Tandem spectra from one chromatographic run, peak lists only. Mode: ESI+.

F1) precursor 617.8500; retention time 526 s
<276.1265, 18.09>; <293.2153, 19.19>; <437.2018, 23.52>; <445.1866, 15.54>; <525.4269, 15.76>; <526.4800, 18.38>; <527.2657, 18.51>; <557.3334, 39.92>; <559.2136, 23.01>; <583.3070, 18.52>; <585.2406, 67.72>; <586.2181, 35.13>; <597.1812, 69.73>; <598.2396, 98.63>; <599.3433, 95.17>; <600.2915, 100.00>; <601.2457, 95.26>; <602.2048, 18.80>

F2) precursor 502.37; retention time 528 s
<272.2141, 13.95>; <321.1060, 27.03>; <371.2162, 14.60>; <385.1817, 12.78>; <412.0611, 13.31>; <412.9957, 10.06>; <457.3963, 12.43>; <469.3849, 11.87>; <471.1436, 15.98>; <482.4536, 43.29>; <483.2882, 70.26>; <484.4324, 53.03>; <485.3159, 90.77>; <486.2663, 20.45>; <487.3121, 47.97>; <489.4523, 100.00>; <491.2762, 13.17>; <491.9528, 15.09>

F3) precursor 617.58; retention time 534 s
<275.1322, 11.96>; <276.2477, 11.88>; <293.1367, 22.49>; <437.1349, 13.02>; <444.0675, 17.09>; <445.1219, 13.76>; <446.0638, 12.50>; <525.3530, 13.15>; <527.1124, 22.23>; <557.2660, 30.08>; <559.2358, 22.85>; <585.2072, 62.06>; <586.2803, 28.08>; <597.2101, 87.06>; <598.2633, 89.06>; <599.2483, 69.73>; <600.2898, 100.00>; <601.2764, 59.33>

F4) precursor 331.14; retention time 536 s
<115.9911, 32.74>; <147.1433, 26.17>; <148.0807, 34.13>; <185.1005, 30.42>; <199.0143, 61.08>; <201.0785, 27.15>; <213.1285, 37.94>; <214.1180, 29.39>; <239.0659, 29.42>; <243.0595, 28.12>; <253.0085, 58.84>; <298.9768, 41.02>; <311.1889, 58.94>; <312.3658, 96.29>; <313.2483, 76.07>; <314.2271, 100.00>; <315.2458, 27.54>; <320.3981, 33.23>

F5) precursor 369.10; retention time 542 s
<156.1160, 11.83>; <272.1881, 18.05>; <277.0568, 75.63>; <278.2310, 18.57>; <291.0789, 52.00>; <307.1365, 17.41>; <309.0533, 70.65>; <335.1189, 42.72>; <336.3128, 15.11>; <337.0975, 100.00>; <338.1145, 14.84>; <349.0987, 76.76>; <350.1713, 55.71>; <351.1109, 48.14>; <352.0940, 30.98>; <352.9959, 19.75>; <357.9536, 20.97>; <358.9615, 14.27>

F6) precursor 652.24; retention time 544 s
<309.2525, 12.43>; <339.2725, 12.51>; <353.1619, 35.50>; <479.4864, 12.88>; <537.2936, 21.07>; <561.0770, 13.57>; <589.3733, 14.77>; <591.2629, 23.32>; <615.1055, 13.12>; <617.2784, 15.10>; <619.3380, 23.18>; <624.2659, 13.98>; <632.2095, 59.86>; <633.2199, 79.35>; <634.2014, 100.00>; <635.2730, 80.08>; <636.2811, 21.51>; <637.1945, 13.20>

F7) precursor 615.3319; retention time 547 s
<362.9131, 9.05>; <443.2835, 100.00>; <444.3915, 19.27>; <484.1721, 10.24>; <524.1740, 49.15>; <525.1117, 34.11>; <569.3314, 12.82>; <577.1372, 11.93>; <578.2667, 16.78>; <579.2533, 13.90>; <583.3441, 9.69>; <584.4396, 12.37>; <585.2731, 28.10>; <595.2341, 63.87>; <596.2598, 96.88>; <597.2245, 93.95>; <598.2453, 51.22>; <599.2587, 23.08>

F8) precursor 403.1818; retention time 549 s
<147.0593, 13.50>; <175.2150, 13.83>; <231.0665, 20.58>; <270.0401, 29.52>; <286.1502, 20.41>; <288.1939, 16.67>; <293.1372, 100.00>; <294.1720, 17.63>; <311.3066, 12.89>; <335.3561, 73.63>; <342.1523, 15.80>; <383.2198, 45.80>; <384.2181, 50.29>; <385.2108, 65.19>; <386.2452, 62.74>; <387.2142, 34.16>; <392.3326, 13.99>; <394.1128, 38.89>

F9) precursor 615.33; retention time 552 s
<443.3626, 100.00>; <444.3665, 14.83>; <499.2941, 11.52>; <524.1473, 27.22>; <525.0963, 24.71>; <569.2256, 10.71>; <570.2672, 10.22>; <571.2960, 10.58>; <577.2160, 12.63>; <578.2447, 14.14>; <579.2672, 20.14>; <583.3531, 14.15>; <585.2429, 24.95>; <595.2921, 59.38>; <596.2734, 99.32>; <597.2585, 98.63>; <598.2817, 48.75>; <599.3097, 21.75>

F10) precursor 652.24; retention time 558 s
<325.0353, 15.64>; <339.2004, 15.61>; <353.1005, 38.01>; <471.1898, 12.60>; <472.2194, 12.79>; <537.2305, 17.98>; <561.0228, 22.88>; <589.3882, 14.88>; <591.2832, 24.72>; <606.2435, 12.74>; <615.2979, 15.41>; <619.2111, 19.18>; <631.7168, 12.65>; <632.4514, 71.88>; <633.3402, 64.06>; <634.1942, 100.00>; <635.3238, 82.71>; <636.3280, 18.93>

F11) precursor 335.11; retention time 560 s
<148.1066, 7.37>; <201.1185, 14.26>; <205.1280, 6.24>; <244.2688, 7.84>; <245.1779, 6.11>; <296.3466, 5.35>; <303.0773, 100.00>; <304.1884, 11.87>; <305.2667, 8.75>; <315.2407, 32.32>; <316.2118, 36.84>; <317.2122, 25.12>; <318.2676, 38.13>; <319.2578, 11.18>; <321.0013, 35.08>; <324.1671, 6.27>; <325.1209, 6.10>; <326.1069, 6.17>

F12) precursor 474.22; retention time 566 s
<132.0841, 20.65>; <244.1269, 3.62>; <245.1232, 5.69>; <262.1322, 4.07>; <311.1716, 4.68>; <325.0309, 3.95>; <341.1884, 4.03>; <357.1647, 4.43>; <358.2300, 3.56>; <359.2257, 3.62>; <383.0335, 4.67>; <384.0314, 4.46>; <441.2680, 4.49>; <454.3403, 33.01>; <455.1924, 100.00>; <456.2128, 35.18>; <457.2405, 16.61>; <458.2259, 7.15>

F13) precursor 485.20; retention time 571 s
<281.1017, 43.73>; <282.1249, 6.77>; <321.0351, 8.74>; <394.0526, 8.87>; <412.2510, 8.56>; <423.2055, 17.70>; <424.2691, 11.06>; <425.1665, 98.73>; <426.1864, 19.31>; <437.1350, 14.89>; <438.2363, 6.11>; <449.2114, 13.98>; <450.2029, 6.10>; <465.2132, 23.85>; <466.2417, 20.56>; <467.2113, 100.00>; <468.2457, 36.62>; <469.2074, 10.19>

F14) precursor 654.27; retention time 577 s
<267.1342, 5.72>; <268.1948, 3.86>; <311.1661, 3.73>; <365.2463, 4.98>; <537.2324, 9.76>; <554.2357, 4.37>; <591.2255, 5.47>; <593.2895, 50.78>; <594.3676, 15.01>; <595.3651, 11.16>; <619.2748, 7.30>; <620.2977, 3.69>; <624.2600, 5.47>; <634.1613, 20.23>; <635.2179, 24.04>; <636.2246, 23.55>; <637.2804, 100.00>; <638.3060, 24.30>

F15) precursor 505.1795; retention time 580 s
<118.0609, 15.70>; <281.1080, 30.37>; <310.2137, 13.71>; <325.0606, 33.72>; <334.3287, 13.39>; <336.1128, 22.86>; <387.1054, 37.52>; <415.1450, 25.81>; <426.2803, 17.21>; <472.1980, 31.67>; <473.2203, 17.26>; <485.7220, 22.03>; <486.4407, 100.00>; <487.3994, 75.88>; <488.2474, 63.04>; <489.2092, 44.19>; <490.1421, 15.95>; <494.7866, 19.48>

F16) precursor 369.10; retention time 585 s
<201.1000, 18.92>; <202.1443, 14.36>; <205.0749, 16.25>; <272.1319, 13.92>; <277.0190, 65.48>; <278.1015, 13.65>; <291.0186, 48.78>; <307.1211, 19.08>; <309.0455, 66.46>; <335.1216, 51.71>; <337.1151, 100.00>; <338.2123, 16.72>; <349.0927, 85.60>; <350.1605, 74.76>; <351.1845, 62.01>; <352.3106, 30.96>; <353.1438, 22.97>; <358.4057, 22.31>

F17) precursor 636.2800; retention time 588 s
<309.3262, 20.73>; <325.0081, 35.84>; <465.3220, 6.52>; <486.8557, 14.51>; <531.1860, 7.15>; <549.3295, 7.56>; <575.3551, 100.00>; <576.3577, 28.71>; <577.3171, 24.18>; <578.3552, 7.10>; <602.3095, 11.11>; <603.2732, 7.36>; <604.2277, 6.67>; <616.1928, 49.51>; <617.2563, 35.33>; <618.2419, 37.18>; <619.3007, 82.76>; <620.2889, 28.44>

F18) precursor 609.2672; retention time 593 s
<186.0282, 7.70>; <203.1051, 100.00>; <204.0972, 26.88>; <222.0215, 7.09>; <324.9778, 4.45>; <355.0551, 3.59>; <365.1487, 3.68>; <406.2145, 19.40>; <407.1886, 50.88>; <408.1660, 8.51>; <549.3278, 6.17>; <576.3101, 5.37>; <578.2827, 3.67>; <590.6594, 26.66>; <591.4238, 32.47>; <592.4155, 13.11>; <593.3447, 14.62>; <594.3008, 4.19>

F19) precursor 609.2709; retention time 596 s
<186.0921, 9.17>; <203.1163, 100.00>; <204.1096, 30.93>; <221.9501, 8.41>; <324.9959, 4.65>; <355.0331, 3.92>; <365.1793, 3.81>; <406.2301, 18.80>; <407.1504, 51.81>; <408.1490, 8.61>; <549.3458, 7.09>; <576.3490, 5.75>; <578.2461, 4.28>; <590.1560, 9.53>; <591.1355, 42.38>; <592.2338, 15.78>; <593.2295, 15.60>; <594.3004, 6.50>

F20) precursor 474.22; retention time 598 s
<132.0629, 24.83>; <244.2070, 3.72>; <245.1120, 7.00>; <262.1544, 4.97>; <311.1423, 4.12>; <325.1138, 4.65>; <341.2092, 3.67>; <357.2061, 5.01>; <359.2506, 3.78>; <382.9924, 5.16>; <384.0115, 5.93>; <429.2009, 4.13>; <441.2563, 4.24>; <454.3587, 34.79>; <455.1907, 100.00>; <456.2103, 37.38>; <457.2411, 26.59>; <458.2852, 6.44>

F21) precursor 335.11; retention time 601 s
<148.0765, 8.63>; <201.1101, 11.37>; <205.2044, 5.28>; <244.0891, 7.18>; <245.0700, 5.13>; <272.1158, 5.16>; <296.2179, 4.85>; <303.0759, 100.00>; <304.1395, 11.08>; <305.2219, 7.14>; <315.1294, 28.03>; <316.0949, 35.03>; <317.1299, 22.96>; <318.2606, 36.87>; <319.2498, 8.75>; <321.0279, 32.23>; <325.0370, 5.59>; <326.0605, 5.21>

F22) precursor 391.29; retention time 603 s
<112.9814, 32.86>; <147.1731, 14.67>; <149.0378, 55.96>; <205.1821, 15.80>; <242.0687, 20.68>; <243.0796, 31.10>; <244.1224, 16.31>; <245.1145, 13.83>; <260.7600, 47.49>; <279.0779, 28.83>; <300.0931, 15.65>; <301.0538, 13.85>; <355.2604, 14.73>; <371.2148, 64.16>; <372.1896, 89.94>; <373.1887, 100.00>; <374.1913, 44.14>; <375.1768, 14.42>

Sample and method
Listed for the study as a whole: Streptomyces cattleya RLe1, Streptomyces mobaraensis RLe3, Streptomyces albospinus RLe7, Kitsatospora nipponensis RLe10
Mass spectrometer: Thermo Finnigan LTQ-FT-ICR
Extract: acetonitrile:methanol 1:1
Treatment: co-culture of RLe1 and RLe10
Medium: ISP-2 agar
Project: Lychnophora Endophytes Coculture 01
